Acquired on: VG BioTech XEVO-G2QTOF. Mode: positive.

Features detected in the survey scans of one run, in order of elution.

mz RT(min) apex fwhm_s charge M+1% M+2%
159.967 0.07 4.6e2 1 1 14 18
130.965 0.08 4.1e2 3 - - -
159.967 0.10 3.1e2 1 - - -
145.931 0.11 3.4e2 1 - - -
130.967 0.12 5.5e2 1 - - -
163.938 0.12 5.2e2 1 - - -
182.983 0.13 3.8e2 1 - - -
182.986 0.15 4.5e2 2 - - -
135.945 0.16 7.2e2 12 - - -
182.983 0.19 4.3e2 2 - - -
143.959 0.20 3.4e2 2 - - -
143.959 0.22 3.6e2 2 - - -
130.968 0.26 3.2e2 1 - - -
130.966 0.27 5.2e2 3 - - -
182.961 0.27 3.2e2 1 - - -
159.969 0.28 3.1e2 2 - - -
143.959 0.29 4.7e2 1 - - -
184.986 0.30 2.9e2 2 - - -
113.964 0.31 4.6e2 1 - - -
163.937 0.31 4.6e2 1 - - -
128.950 0.32 7.7e2 2 - - -
118.942 0.33 3.2e2 1 - - -
163.945 0.34 3.6e2 1 - - -
135.948 0.34 4.5e2 1 - - -
159.970 0.34 3.4e2 1 - - -
182.982 0.35 4.2e2 1 - - -
163.940 0.36 6.1e2 4 - - -
159.967 0.36 3.1e2 1 - - -
143.958 0.37 4.1e2 1 - - -
145.929 0.39 3.4e2 3 - - -
182.985 0.39 4.2e2 3 - - -
143.958 0.41 3.1e2 1 - - -
113.964 0.41 5.5e2 1 - - -
135.945 0.43 7.4e2 8 - - -
130.965 0.45 5.1e2 3 - - -
145.931 0.46 3.4e2 1 - - -
182.985 0.46 4.0e2 3 - - -
143.957 0.47 3.2e2 2 - - -
130.967 0.47 4.5e2 2 - - -
186.956 0.48 7.8e2 4 - - -
